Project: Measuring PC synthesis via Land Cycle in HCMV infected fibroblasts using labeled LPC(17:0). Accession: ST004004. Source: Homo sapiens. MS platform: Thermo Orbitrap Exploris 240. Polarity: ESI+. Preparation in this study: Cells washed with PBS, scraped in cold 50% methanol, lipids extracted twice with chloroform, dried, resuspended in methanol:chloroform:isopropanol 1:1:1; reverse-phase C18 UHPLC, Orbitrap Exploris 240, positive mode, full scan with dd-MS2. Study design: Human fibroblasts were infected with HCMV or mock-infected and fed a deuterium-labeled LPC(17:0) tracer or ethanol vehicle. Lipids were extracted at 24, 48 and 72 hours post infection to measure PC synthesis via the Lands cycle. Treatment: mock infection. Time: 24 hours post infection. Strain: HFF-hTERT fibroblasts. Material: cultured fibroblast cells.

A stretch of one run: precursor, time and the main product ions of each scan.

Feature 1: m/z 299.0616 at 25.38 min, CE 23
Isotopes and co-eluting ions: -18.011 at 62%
```text
{77.0042, 728}
{153.9706, 668}
{225.1276, 999}
{228.9645, 966}
{232.8340, 677}
```

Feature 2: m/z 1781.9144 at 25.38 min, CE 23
```text
{153.9979, 226}
{167.7881, 222}
{202.0780, 999}
{203.0816, 229}
{218.2930, 196}
{635.1946, 273}
{893.3600, 264}
{1621.1609, 263}
{1625.1525, 267}
```

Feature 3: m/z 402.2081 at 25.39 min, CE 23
```text
{94.9434, 224}
{118.1145, 188}
{123.9839, 180}
{123.9899, 208}
{202.0773, 999}
```

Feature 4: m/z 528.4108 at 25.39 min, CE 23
```text
{86.0240, 179}
{202.0780, 999}
{289.7224, 166}
{505.1656, 200}
```

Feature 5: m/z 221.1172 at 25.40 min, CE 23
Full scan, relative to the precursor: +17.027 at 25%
```text
{56.9274, 39}
{90.9769, 123}
{97.9328, 38}
{202.0781, 275}
{207.8990, 41}
{221.1173, 999}
```

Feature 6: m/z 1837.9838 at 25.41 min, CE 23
```text
{194.0623, 186}
{202.0780, 999}
{228.9602, 527}
{228.9749, 278}
{356.3338, 172}
{428.6075, 165}
```

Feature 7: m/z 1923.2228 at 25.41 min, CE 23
```text
{179.3575, 178}
{198.3483, 176}
{202.0781, 999}
{1439.1709, 247}
{1485.3447, 212}
```

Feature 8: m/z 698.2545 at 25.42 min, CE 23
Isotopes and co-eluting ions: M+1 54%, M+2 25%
```text
{110.1109, 422}
{126.0639, 430}
{161.8666, 568}
{202.0895, 999}
{330.2025, 482}
{376.3239, 514}
{408.4840, 492}
{443.2781, 494}
{590.2626, 531}
{635.2243, 522}
{650.1362, 543}
```

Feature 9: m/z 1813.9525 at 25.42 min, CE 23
```text
{158.8913, 872}
{195.9176, 899}
{198.5156, 816}
{198.6671, 713}
{252.0824, 760}
{292.5689, 818}
{563.1596, 799}
{635.5340, 754}
{642.1438, 757}
{707.6755, 855}
{729.9401, 800}
{1114.0686, 999}
{1377.7715, 805}
{1409.0730, 896}
{1745.7379, 793}
```

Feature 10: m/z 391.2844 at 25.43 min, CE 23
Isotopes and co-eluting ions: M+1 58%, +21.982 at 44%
```text
{228.9608, 999}
{228.9740, 855}
{289.2023, 756}
{362.9082, 907}
```

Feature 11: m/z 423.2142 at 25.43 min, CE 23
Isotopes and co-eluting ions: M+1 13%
```text
{88.9781, 70}
{133.8301, 59}
{150.1096, 50}
{199.1391, 55}
{199.8555, 66}
{207.1625, 55}
{303.8373, 52}
{347.7014, 64}
{423.2138, 999}
```

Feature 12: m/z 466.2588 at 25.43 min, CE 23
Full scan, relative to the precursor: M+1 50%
```text
{58.0604, 284}
{212.2677, 292}
{228.9624, 999}
```

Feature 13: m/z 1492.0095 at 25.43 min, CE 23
```text
{150.8054, 218}
{228.9621, 999}
{404.2505, 259}
{598.2009, 261}
```

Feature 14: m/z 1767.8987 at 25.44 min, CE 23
```text
{202.0893, 999}
{272.6085, 428}
{311.5948, 574}
{418.9937, 573}
{510.3511, 543}
{652.7524, 582}
```

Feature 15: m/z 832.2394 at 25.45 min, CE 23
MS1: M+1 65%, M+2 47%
```text
{141.9616, 82}
{202.0892, 118}
{221.0851, 147}
{239.0958, 163}
{272.0822, 75}
{281.0505, 151}
{299.0619, 180}
{355.0699, 999}
{359.0278, 105}
{429.0879, 174}
{435.0793, 85}
{503.1078, 133}
{568.4841, 82}
```

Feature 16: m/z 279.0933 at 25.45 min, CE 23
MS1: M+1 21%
```text
{58.0162, 56}
{123.0955, 59}
{228.9636, 67}
{238.0787, 60}
{279.0932, 999}
```

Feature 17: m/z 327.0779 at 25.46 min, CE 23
```text
{76.0155, 197}
{109.0697, 181}
{164.9638, 183}
{212.2446, 184}
{327.0781, 999}
```

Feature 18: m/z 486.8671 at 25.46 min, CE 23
```text
{52.7461, 777}
{96.6264, 820}
{268.3982, 999}
{270.7755, 954}
{286.5780, 851}
{311.5254, 842}
```

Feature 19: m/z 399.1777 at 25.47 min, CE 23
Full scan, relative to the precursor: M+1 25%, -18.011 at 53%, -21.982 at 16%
```text
{135.9036, 25}
{276.2838, 25}
{322.7000, 25}
{357.3691, 23}
{399.1773, 999}
```

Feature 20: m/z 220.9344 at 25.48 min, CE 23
```text
{68.9943, 215}
{77.0071, 195}
{78.9173, 208}
{81.0016, 199}
{90.9766, 999}
{212.7624, 221}
{215.2486, 206}
```

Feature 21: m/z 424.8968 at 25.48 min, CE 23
```text
{74.0978, 999}
{90.8854, 976}
{409.7662, 921}
```

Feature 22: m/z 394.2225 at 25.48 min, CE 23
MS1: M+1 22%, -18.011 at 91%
```text
{84.1122, 929}
{102.0117, 907}
{107.0037, 999}
{119.9321, 910}
{156.9103, 841}
{176.9447, 824}
{306.1577, 945}
```

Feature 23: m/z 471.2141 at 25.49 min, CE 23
```text
{202.0893, 170}
{214.8284, 91}
{259.2825, 82}
{272.0875, 81}
{294.7833, 120}
{296.9261, 94}
{471.2149, 999}
```

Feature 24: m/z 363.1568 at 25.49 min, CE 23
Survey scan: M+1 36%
```text
{80.0463, 142}
{160.9547, 199}
{183.9757, 190}
{233.0545, 282}
{334.7191, 147}
{347.2586, 166}
{363.1577, 999}
```

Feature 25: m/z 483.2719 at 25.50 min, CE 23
```text
{60.9599, 850}
{79.9979, 782}
{149.0286, 849}
{152.9619, 999}
```

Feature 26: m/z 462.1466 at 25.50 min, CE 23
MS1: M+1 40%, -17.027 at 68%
```text
{56.1995, 680}
{58.6583, 657}
{78.6471, 683}
{94.3660, 659}
{114.1489, 779}
{116.6077, 663}
{127.4749, 726}
{180.1905, 735}
{200.6900, 691}
{240.5487, 999}
```

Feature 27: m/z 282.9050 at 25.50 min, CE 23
```text
{57.0812, 999}
{87.2562, 758}
{126.1778, 785}
{130.7186, 873}
{135.4133, 843}
{160.7446, 963}
```

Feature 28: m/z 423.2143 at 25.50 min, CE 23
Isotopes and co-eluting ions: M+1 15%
```text
{88.9783, 999}
{296.2577, 913}
{311.8613, 994}
{390.1297, 846}
```

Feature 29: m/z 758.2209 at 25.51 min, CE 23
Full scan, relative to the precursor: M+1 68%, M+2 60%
```text
{93.9104, 58}
{139.9567, 56}
{149.0452, 119}
{167.0555, 100}
{202.0895, 110}
{221.0851, 149}
{225.0436, 87}
{228.9719, 56}
{239.0953, 178}
{274.1468, 62}
{281.0509, 414}
{299.0618, 999}
{322.7538, 62}
{341.0185, 141}
{355.0704, 426}
{359.0286, 428}
{415.0363, 460}
{429.0892, 664}
{503.1071, 707}
{583.7988, 62}
{684.1263, 68}
```

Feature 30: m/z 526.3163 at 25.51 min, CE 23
```text
{62.3320, 830}
{228.9687, 910}
{290.5088, 777}
{311.4063, 829}
{325.4673, 806}
{395.4313, 999}
```
